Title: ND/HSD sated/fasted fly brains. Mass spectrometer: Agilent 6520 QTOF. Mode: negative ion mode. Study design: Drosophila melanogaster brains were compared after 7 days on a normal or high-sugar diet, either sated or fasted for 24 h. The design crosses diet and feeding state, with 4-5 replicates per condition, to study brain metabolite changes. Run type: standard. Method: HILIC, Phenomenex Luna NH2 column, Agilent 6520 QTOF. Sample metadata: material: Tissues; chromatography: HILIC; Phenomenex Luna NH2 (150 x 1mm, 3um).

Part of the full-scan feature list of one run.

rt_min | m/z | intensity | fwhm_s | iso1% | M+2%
5.05 | 370.865 | 4.8e2 | 29 | - | -
5.09 | 68.997 | 4.5e2 | 7 | - | -
5.12 | 380.254 | 8.3e2 | 23 | - | -
5.14 | 121.028 | 6.8e2 | 20 | - | -
5.15 | 330.980 | 5.0e2 | 11 | - | -
5.17 | 227.203 | 9.5e2 | 9 | - | -
5.17 | 110.975 | 7.5e2 | 12 | - | -
5.17 | 794.006 | 5.0e2 | 81 | - | -
5.20 | 354.853 | 5.7e2 | 46 | - | -
5.20 | 315.249 | 4.6e2 | 11 | - | -
5.22 | 139.008 | 7.2e2 | 12 | - | -
5.24 | 282.255 | 4.8e2 | 12 | - | -
5.29 | 289.904 | 4.7e2 | 6 | - | -
5.30 | 187.097 | 6.9e2 | 21 | - | -
5.30 | 969.000 | 6.7e2 | 31 | - | -
5.30 | 605.997 | 5.9e2 | 35 | - | -
5.34 | 352.857 | 9.5e2 | 20 | - | -
5.34 | 141.014 | 8.5e2 | 5 | - | -
5.34 | 209.931 | 6.5e2 | 14 | - | -
5.35 | 212.912 | 8.5e2 | 15 | - | -
5.35 | 230.988 | 5.9e2 | 23 | - | -
5.37 | 287.911 | 1.1e3 | 46 | - | -
5.37 | 325.018 | 1.0e3 | 68 | - | -
5.37 | 121.027 | 7.9e2 | 9 | - | -
5.37 | 274.056 | 6.2e2 | 7 | - | -
5.39 | 233.046 | 9.8e2 | 21 | - | -
5.39 | 341.020 | 6.0e2 | 7 | - | -
5.39 | 423.093 | 4.9e2 | 16 | - | -
5.40 | 120.039 | 9.4e2 | 19 | - | -
5.40 | 171.105 | 7.2e2 | 11 | - | -
5.40 | 280.983 | 4.8e2 | 8 | - | -
5.42 | 209.068 | 1.1e3 | 35 | - | -
5.42 | 352.222 | 6.4e2 | 23 | - | -
5.42 | 212.915 | 6.1e2 | 9 | - | -
5.42 | 173.077 | 5.9e2 | 23 | - | -
5.42 | 388.812 | 5.5e2 | 18 | - | -
5.42 | 175.162 | 5.4e2 | 66 | - | -
5.42 | 312.901 | 5.1e2 | 41 | - | -
5.42 | 319.151 | 5.1e2 | 18 | - | -
5.44 | 242.219 | 4.6e2 | 11 | - | -
5.45 | 341.108 | 6.2e2 | 38 | - | -
5.45 | 709.939 | 5.5e2 | 26 | - | -
5.45 | 274.881 | 5.2e2 | 26 | - | -
5.45 | 274.049 | 4.9e2 | 20 | - | -
5.47 | 293.890 | 6.8e2 | 27 | - | -
5.47 | 294.889 | 5.8e2 | 52 | - | -
5.49 | 370.868 | 7.1e2 | 63 | - | -
5.49 | 180.991 | 5.5e2 | 13 | - | -
5.49 | 293.174 | 4.9e2 | 9 | - | -
5.50 | 301.216 | 1.1e3 | 28 | - | -
5.50 | 263.051 | 6.7e2 | 6 | - | -
5.50 | 706.999 | 6.2e2 | 5 | - | -
5.50 | 881.026 | 5.7e2 | 82 | - | -
5.50 | 855.982 | 5.5e2 | 8 | - | -
5.50 | 1062.019 | 4.6e2 | 42 | - | -
5.52 | 233.042 | 8.7e2 | 8 | - | -
5.52 | 286.103 | 5.6e2 | 11 | - | -
5.54 | 141.016 | 1.0e3 | 37 | - | -
5.54 | 271.084 | 9.7e2 | 31 | - | -
5.54 | 969.009 | 4.7e2 | 6 | - | -
5.54 | 353.216 | 4.7e2 | 14 | - | -
5.57 | 212.072 | 6.5e2 | 23 | - | -
5.57 | 248.043 | 6.3e2 | 17 | - | -
5.57 | 341.023 | 4.8e2 | 8 | - | -
5.59 | 212.913 | 7.3e2 | 7 | - | -
5.60 | 253.217 | 1.2e3 | 26 | - | -
5.60 | 235.184 | 7.7e2 | 8 | - | -
5.60 | 121.030 | 7.1e2 | 138 | - | -
5.60 | 417.071 | 6.1e2 | 15 | - | -
5.60 | 209.932 | 5.5e2 | 17 | - | -
5.60 | 119.977 | 5.4e2 | 24 | - | -
5.60 | 330.908 | 5.1e2 | 9 | - | -
5.60 | 98.952 | 4.9e2 | 26 | - | -
5.62 | 209.935 | 8.5e2 | 18 | - | -
5.62 | 196.903 | 6.7e2 | 22 | - | -
5.64 | 242.223 | 6.9e2 | 8 | - | -
5.64 | 225.074 | 6.1e2 | 18 | - | -
5.64 | 139.006 | 6.1e2 | 14 | - | -
5.64 | 211.061 | 4.6e2 | 13 | - | -
5.65 | 301.219 | 9.7e2 | 12 | - | -
5.65 | 235.181 | 9.6e2 | 77 | - | -
5.65 | 968.997 | 7.6e2 | 22 | - | -
5.65 | 129.092 | 6.9e2 | 23 | - | -
5.67 | 211.065 | 5.6e2 | 8 | - | -
5.67 | 220.064 | 4.5e2 | 28 | - | -
5.72 | 354.852 | 5.7e2 | 13 | - | -
5.74 | 352.855 | 1.1e3 | 43 | - | -
5.74 | 388.816 | 6.3e2 | 43 | - | -
5.74 | 119.975 | 4.5e2 | 11 | - | -
5.75 | 435.085 | 6.7e2 | 10 | - | -
5.75 | 286.100 | 5.7e2 | 18 | - | -
5.75 | 605.994 | 5.5e2 | 33 | - | -
5.75 | 180.989 | 4.6e2 | 15 | - | -
5.77 | 233.042 | 9.8e2 | 19 | - | -
5.79 | 312.979 | 5.0e2 | 6 | - | -
5.80 | 272.882 | 6.5e2 | 25 | - | -
5.80 | 312.903 | 5.4e2 | 22 | - | -
5.80 | 1036.041 | 5.2e2 | 7 | - | -
5.82 | 263.049 | 6.0e2 | 4 | - | -
5.82 | 152.933 | 5.8e2 | 52 | - | -
5.85 | 68.996 | 5.9e2 | 24 | - | -
5.85 | 293.176 | 5.4e2 | 31 | - | -
5.87 | 224.054 | 8.9e2 | 6 | - | -
5.87 | 214.913 | 8.8e2 | 41 | - | -
5.87 | 908.052 | 5.6e2 | 34 | - | -
5.87 | 161.026 | 5.0e2 | 9 | - | -
5.89 | 138.017 | 4.9e2 | 7 | - | -
5.90 | 150.939 | 7.6e2 | 23 | - | -
5.90 | 807.990 | 7.0e2 | 125 | - | -
5.90 | 1031.015 | 5.1e2 | 33 | - | -
5.90 | 1036.057 | 4.8e2 | 15 | - | -
5.92 | 386.817 | 5.7e2 | 47 | - | -
5.92 | 709.941 | 5.7e2 | 24 | - | -
5.92 | 312.984 | 5.2e2 | 5 | - | -
5.94 | 194.904 | 9.8e2 | 33 | - | -
5.94 | 212.913 | 7.7e2 | 57 | - | -
5.95 | 297.243 | 8.5e2 | 37 | - | -
5.97 | 209.068 | 8.4e2 | 33 | - | -
5.97 | 327.011 | 6.3e2 | 13 | - | -
5.97 | 304.236 | 5.2e2 | 14 | - | -
5.99 | 258.920 | 9.8e2 | 173 | - | -
5.99 | 235.178 | 7.4e2 | 10 | - | -
5.99 | 171.101 | 5.1e2 | 20 | - | -
6.00 | 269.246 | 6.1e2 | 15 | - | -
6.00 | 224.060 | 6.0e2 | 7 | - | -
6.00 | 330.985 | 5.4e2 | 8 | - | -
6.02 | 263.044 | 8.5e2 | 27 | - | -
6.02 | 354.853 | 5.6e2 | 18 | - | -
6.02 | 138.937 | 4.9e2 | 17 | - | -
6.04 | 315.247 | 5.3e2 | 19 | - | -
6.05 | 130.089 | 5.7e2 | 6 | - | -
6.05 | 213.188 | 4.9e2 | 10 | - | -
6.07 | 194.937 | 8.5e2 | 6 | - | -
6.07 | 233.046 | 7.9e2 | 12 | - | -
6.07 | 212.915 | 7.4e2 | 10 | - | -
6.07 | 174.056 | 5.6e2 | 14 | - | -
6.07 | 173.078 | 4.9e2 | 39 | - | -
6.07 | 249.977 | 4.6e2 | 13 | - | -
6.09 | 330.981 | 4.9e2 | 7 | - | -
6.09 | 390.808 | 4.7e2 | 7 | - | -
6.10 | 268.903 | 4.8e2 | 16 | - | -
6.14 | 969.003 | 7.3e2 | 47 | - | -
6.14 | 117.000 | 4.9e2 | 16 | - | -
6.14 | 423.091 | 4.6e2 | 24 | - | -
6.15 | 110.975 | 7.0e2 | 50 | - | -
6.15 | 225.079 | 5.6e2 | 16 | - | -
6.17 | 1062.011 | 5.1e2 | 12 | - | -
6.19 | 327.011 | 7.1e2 | 6 | - | -
6.19 | 253.220 | 6.8e2 | 13 | - | -
6.20 | 209.068 | 8.9e2 | 23 | - | -
6.20 | 286.101 | 5.6e2 | 32 | - | -
6.20 | 855.978 | 4.7e2 | 30 | - | -
6.22 | 205.159 | 8.8e2 | 64 | - | -
6.22 | 352.858 | 8.7e2 | 37 | - | -
6.24 | 212.074 | 8.0e2 | 32 | - | -
6.24 | 139.006 | 5.7e2 | 34 | - | -
6.24 | 161.030 | 4.7e2 | 10 | - | -
6.25 | 233.044 | 8.9e2 | 26 | - | -
6.25 | 315.249 | 5.0e2 | 10 | - | -
6.27 | 287.913 | 8.4e2 | 5 | - | -
6.27 | 274.880 | 7.0e2 | 27 | - | -
6.27 | 271.088 | 5.5e2 | 6 | - | -
6.29 | 294.888 | 5.8e2 | 12 | - | -
6.30 | 390.812 | 4.5e2 | 18 | - | -
6.32 | 94.981 | 6.8e2 | 15 | - | -
6.32 | 253.018 | 5.9e2 | 12 | - | -
6.32 | 248.043 | 5.2e2 | 20 | - | -
6.34 | 366.885 | 7.6e2 | 21 | - | -
6.34 | 129.092 | 6.6e2 | 22 | - | -
6.34 | 998.015 | 5.5e2 | 24 | - | -
6.35 | 150.942 | 7.0e2 | 11 | - | -
6.35 | 447.135 | 6.5e2 | 52 | - | -
6.35 | 294.890 | 5.8e2 | 37 | - | -
6.35 | 205.052 | 4.7e2 | 26 | - | -
6.35 | 176.978 | 4.6e2 | 16 | - | -
6.37 | 205.157 | 7.0e2 | 13 | - | -
6.37 | 370.864 | 6.9e2 | 28 | - | -
6.37 | 293.890 | 5.8e2 | 46 | - | -
6.39 | 130.993 | 6.6e2 | 34 | - | -
6.40 | 388.812 | 6.2e2 | 39 | - | -
6.40 | 196.905 | 5.6e2 | 7 | - | -
6.40 | 709.940 | 5.1e2 | 16 | - | -
6.42 | 176.983 | 5.4e2 | 8 | - | -
6.42 | 312.900 | 4.6e2 | 5 | - | -
6.44 | 235.180 | 1.0e3 | 38 | - | -
6.44 | 233.154 | 6.2e2 | 28 | - | -
6.44 | 274.884 | 4.6e2 | 9 | - | -
6.45 | 275.107 | 6.2e2 | 20 | - | -
6.47 | 212.075 | 6.1e2 | 42 | - | -
6.49 | 315.253 | 6.1e2 | 12 | - | -
6.49 | 1003.921 | 5.1e2 | 10 | - | -
6.50 | 352.854 | 7.5e2 | 20 | - | -
6.50 | 212.916 | 5.6e2 | 16 | - | -
6.50 | 327.015 | 5.0e2 | 14 | - | -
6.52 | 293.889 | 8.5e2 | 13 | - | -
6.52 | 114.928 | 5.8e2 | 9 | - | -
6.52 | 806.239 | 5.2e2 | 6 | - | -
6.52 | 881.026 | 5.2e2 | 34 | - | -
6.54 | 284.268 | 6.7e2 | 24 | - | -
6.55 | 150.936 | 8.3e2 | 25 | - | -
6.55 | 262.072 | 6.7e2 | 19 | - | -
6.55 | 274.881 | 6.1e2 | 17 | - | -
6.55 | 330.985 | 6.0e2 | 26 | - | -
6.55 | 354.852 | 5.4e2 | 26 | - | -
6.55 | 205.055 | 4.6e2 | 4 | - | -
6.57 | 274.052 | 5.9e2 | 22 | - | -
6.57 | 161.026 | 4.7e2 | 14 | - | -
6.60 | 727.990 | 8.1e2 | 31 | - | -
6.60 | 253.218 | 6.3e2 | 14 | - | -
6.60 | 794.002 | 5.1e2 | 15 | - | -
6.60 | 134.973 | 5.1e2 | 21 | - | -
6.62 | 287.911 | 1.1e3 | 18 | - | -
6.62 | 115.076 | 1.1e3 | 132 | - | -
6.62 | 205.159 | 9.5e2 | 52 | - | -
6.62 | 173.078 | 5.7e2 | 11 | - | -
6.62 | 225.081 | 5.4e2 | 29 | - | -
6.62 | 196.905 | 5.4e2 | 8 | - | -
6.64 | 214.911 | 8.1e2 | 28 | - | -
6.64 | 263.042 | 7.4e2 | 12 | - | -
6.64 | 211.927 | 5.1e2 | 14 | - | -
6.65 | 256.237 | 1.0e3 | 24 | - | -
6.65 | 263.047 | 8.1e2 | 7 | - | -
6.65 | 139.007 | 5.4e2 | 15 | - | -
6.65 | 175.162 | 5.0e2 | 120 | - | -
6.65 | 341.026 | 4.9e2 | 18 | - | -
6.67 | 161.025 | 4.8e2 | 17 | - | -
6.72 | 330.979 | 5.1e2 | 7 | - | -
6.72 | 138.019 | 5.0e2 | 34 | - | -
6.75 | 395.188 | 5.0e2 | 28 | - | -
6.77 | 225.078 | 5.8e2 | 16 | - | -
6.77 | 417.071 | 5.8e2 | 16 | - | -
6.77 | 275.102 | 5.3e2 | 23 | - | -
6.79 | 214.914 | 8.9e2 | 7 | - | -
6.79 | 794.012 | 5.6e2 | 20 | - | -
6.79 | 174.058 | 5.2e2 | 13 | - | -
6.80 | 192.071 | 6.5e2 | 31 | - | -
6.80 | 263.050 | 5.9e2 | 6 | - | -
6.82 | 194.903 | 9.8e2 | 12 | - | -
6.82 | 354.853 | 6.1e2 | 28 | - | -
6.82 | 176.982 | 5.9e2 | 18 | - | -
6.82 | 233.155 | 5.5e2 | 8 | - | -
6.84 | 110.976 | 7.2e2 | 48 | - | -
6.84 | 969.008 | 6.7e2 | 8 | - | -
6.84 | 138.938 | 6.7e2 | 39 | - | -
6.84 | 311.194 | 4.6e2 | 11 | - | -
6.85 | 807.990 | 8.0e2 | 53 | - | -
6.85 | 706.993 | 7.2e2 | 167 | - | -
6.85 | 423.089 | 5.8e2 | 20 | - | -
6.85 | 289.907 | 5.1e2 | 13 | - | -
6.87 | 209.068 | 8.7e2 | 33 | - | -
6.87 | 998.009 | 5.0e2 | 14 | - | -
6.87 | 268.899 | 4.8e2 | 41 | - | -
6.87 | 780.025 | 4.5e2 | 13 | - | -
6.89 | 256.237 | 6.3e2 | 5 | - | -
6.90 | 366.886 | 6.9e2 | 29 | - | -
6.90 | 319.152 | 4.7e2 | 11 | - | -
6.92 | 281.247 | 9.2e2 | 14 | - | -
6.92 | 196.902 | 6.7e2 | 57 | - | -
6.94 | 227.203 | 1.0e3 | 8 | - | -
6.94 | 605.996 | 7.3e2 | 75 | - | -
6.94 | 881.017 | 5.9e2 | 9 | - | -
6.94 | 294.885 | 5.8e2 | 15 | - | -
6.95 | 330.984 | 5.7e2 | 7 | - | -
6.95 | 286.104 | 4.8e2 | 10 | - | -
6.95 | 709.940 | 4.7e2 | 31 | - | -
6.97 | 274.880 | 5.5e2 | 16 | - | -
6.99 | 287.911 | 1.0e3 | 69 | - | -
7.00 | 233.040 | 9.9e2 | 18 | - | -
7.00 | 150.940 | 9.7e2 | 11 | - | -
7.00 | 370.869 | 5.4e2 | 33 | - | -
7.02 | 294.890 | 6.6e2 | 27 | - | -
7.02 | 1036.070 | 4.8e2 | 11 | - | -
7.04 | 325.019 | 1.1e3 | 59 | - | -
7.04 | 121.032 | 6.3e2 | 12 | - | -
7.04 | 168.962 | 5.4e2 | 19 | - | -
7.05 | 248.042 | 4.9e2 | 6 | - | -
7.07 | 253.023 | 7.2e2 | 12 | - | -
7.07 | 388.815 | 6.7e2 | 48 | - | -
7.09 | 152.933 | 7.4e2 | 20 | - | -
7.09 | 272.876 | 7.3e2 | 15 | - | -
7.10 | 1031.981 | 1.0e3 | 11 | - | -
7.10 | 327.011 | 5.5e2 | 4 | - | -
7.12 | 881.024 | 7.9e2 | 11 | - | -
7.12 | 293.888 | 5.1e2 | 9 | - | -
7.14 | 225.081 | 7.1e2 | 8 | - | -
7.14 | 116.998 | 5.8e2 | 30 | - | -
7.15 | 256.235 | 8.2e2 | 28 | - | -
7.15 | 214.914 | 7.9e2 | 20 | - | -
7.15 | 366.891 | 7.8e2 | 13 | - | -
7.15 | 284.267 | 5.9e2 | 23 | - | -
7.15 | 274.054 | 5.0e2 | 6 | - | -
7.17 | 152.036 | 5.1e2 | 9 | - | -
7.19 | 352.856 | 1.1e3 | 29 | - | -
7.19 | 233.045 | 9.0e2 | 25 | - | -
7.19 | 370.867 | 7.8e2 | 13 | - | -
7.19 | 173.077 | 5.5e2 | 41 | - | -
7.20 | 209.933 | 7.8e2 | 59 | - | -
7.20 | 150.937 | 6.5e2 | 8 | - | -
7.20 | 286.102 | 5.9e2 | 18 | - | -
7.22 | 112.985 | 9.8e2 | 26 | - | -
7.22 | 152.930 | 6.4e2 | 16 | - | -
7.24 | 138.937 | 6.1e2 | 42 | - | -
7.24 | 794.012 | 4.9e2 | 16 | - | -
7.25 | 354.853 | 6.7e2 | 78 | - | -
7.25 | 211.061 | 6.7e2 | 51 | - | -
7.27 | 390.813 | 5.2e2 | 24 | - | -
7.30 | 212.914 | 7.2e2 | 42 | - | -
7.30 | 272.880 | 6.1e2 | 26 | - | -
7.34 | 285.184 | 5.3e2 | 8 | - | -
7.37 | 176.981 | 6.2e2 | 38 | - | -
7.37 | 293.887 | 5.4e2 | 5 | - | -
7.37 | 98.953 | 4.8e2 | 6 | - | -
7.39 | 881.021 | 5.4e2 | 18 | - | -
7.40 | 339.034 | 7.3e2 | 64 | - | -
7.42 | 212.073 | 6.6e2 | 23 | - | -
7.42 | 192.069 | 5.0e2 | 13 | - | -
7.42 | 152.934 | 4.7e2 | 7 | - | -
7.44 | 258.920 | 1.2e3 | 20 | - | -
7.47 | 114.923 | 6.4e2 | 10 | - | -
7.47 | 794.013 | 5.9e2 | 9 | - | -
7.47 | 137.934 | 4.5e2 | 13 | - | -
7.49 | 293.889 | 6.8e2 | 26 | - | -
7.50 | 294.888 | 4.7e2 | 10 | - | -
7.52 | 194.936 | 1.1e3 | 32 | - | -
7.52 | 205.162 | 5.0e2 | 10 | - | -
7.52 | 180.989 | 4.6e2 | 11 | - | -
7.54 | 286.100 | 6.1e2 | 20 | - | -
7.55 | 256.237 | 8.3e2 | 11 | - | -
7.57 | 330.984 | 5.9e2 | 9 | - | -
7.57 | 173.077 | 4.9e2 | 8 | - | -
7.59 | 280.987 | 4.9e2 | 13 | - | -
7.60 | 134.971 | 5.8e2 | 40 | - | -
7.60 | 268.897 | 5.5e2 | 9 | - | -
7.60 | 205.157 | 5.2e2 | 11 | - | -
7.62 | 227.202 | 9.5e2 | 6 | - | -
7.62 | 112.987 | 6.3e2 | 12 | - | -
7.62 | 205.055 | 4.8e2 | 12 | - | -
7.62 | 161.027 | 4.7e2 | 20 | - | -
7.64 | 235.181 | 9.9e2 | 81 | - | -
7.64 | 176.928 | 4.9e2 | 16 | - | -
7.65 | 214.912 | 1.1e3 | 18 | - | -
7.65 | 94.981 | 6.2e2 | 21 | - | -
7.65 | 312.900 | 5.0e2 | 15 | - | -
7.67 | 319.150 | 4.8e2 | 18 | - | -
7.69 | 185.153 | 8.9e2 | 20 | - | -
7.69 | 212.073 | 7.7e2 | 19 | - | -
7.69 | 423.089 | 4.7e2 | 13 | - | -
7.70 | 294.892 | 6.1e2 | 15 | - | -
7.72 | 253.214 | 5.9e2 | 26 | - | -
7.72 | 881.025 | 5.7e2 | 29 | - | -
7.72 | 294.887 | 4.8e2 | 14 | - | -
7.72 | 152.933 | 4.8e2 | 10 | - | -
7.72 | 268.901 | 4.6e2 | 5 | - | -
7.74 | 366.885 | 7.7e2 | 46 | - | -
7.74 | 727.987 | 6.9e2 | 10 | - | -
7.74 | 908.049 | 4.8e2 | 11 | - | -
7.74 | 390.811 | 4.5e2 | 19 | - | -
7.75 | 177.044 | 1.0e3 | 11 | - | -
7.75 | 386.816 | 6.3e2 | 52 | - | -
7.75 | 68.997 | 5.9e2 | 14 | - | -
7.77 | 325.019 | 1.1e3 | 83 | - | -
7.77 | 138.019 | 6.0e2 | 37 | - | -
7.79 | 156.946 | 1.0e3 | 41 | - | -
7.79 | 205.158 | 8.5e2 | 24 | - | -
7.79 | 211.063 | 7.2e2 | 16 | - | -
7.79 | 263.046 | 6.8e2 | 26 | - | -
7.79 | 330.978 | 6.7e2 | 6 | - | -
7.79 | 388.813 | 5.5e2 | 36 | - | -
7.80 | 370.866 | 8.3e2 | 23 | - | -
7.80 | 268.900 | 6.6e2 | 19 | - | -
7.80 | 284.268 | 6.1e2 | 19 | - | -
7.82 | 241.218 | 8.3e2 | 20 | - | -
7.82 | 214.914 | 7.8e2 | 8 | - | -
7.82 | 272.881 | 6.4e2 | 27 | - | -
7.82 | 237.079 | 5.7e2 | 14 | - | -
7.84 | 291.100 | 5.6e2 | 18 | - | -
7.84 | 137.936 | 5.4e2 | 31 | - | -
7.85 | 287.909 | 9.9e2 | 15 | - | -
7.85 | 150.936 | 6.4e2 | 11 | - | -
7.85 | 311.903 | 5.3e2 | 29 | - | -
7.85 | 98.951 | 4.8e2 | 7 | - | -
7.87 | 969.000 | 7.4e2 | 42 | - | -
7.89 | 271.084 | 8.1e2 | 9 | - | -
7.89 | 1010.020 | 6.0e2 | 33 | - | -
7.89 | 237.084 | 4.8e2 | 17 | - | -
7.90 | 194.939 | 1.1e3 | 10 | - | -
7.90 | 709.943 | 5.0e2 | 33 | - | -
7.92 | 209.933 | 7.1e2 | 18 | - | -
7.92 | 196.905 | 6.3e2 | 6 | - | -
7.92 | 134.972 | 5.5e2 | 22 | - | -
7.94 | 156.988 | 5.2e2 | 10 | - | -
7.95 | 212.912 | 7.3e2 | 18 | - | -
7.95 | 121.030 | 5.1e2 | 4 | - | -
7.95 | 998.011 | 4.6e2 | 16 | - | -
7.97 | 241.218 | 7.7e2 | 21 | - | -
7.97 | 281.249 | 7.6e2 | 34 | - | -
7.97 | 808.000 | 5.5e2 | 10 | - | -
7.97 | 173.078 | 5.5e2 | 15 | - | -
7.97 | 294.889 | 4.7e2 | 17 | - | -
7.99 | 196.900 | 7.0e2 | 9 | - | -
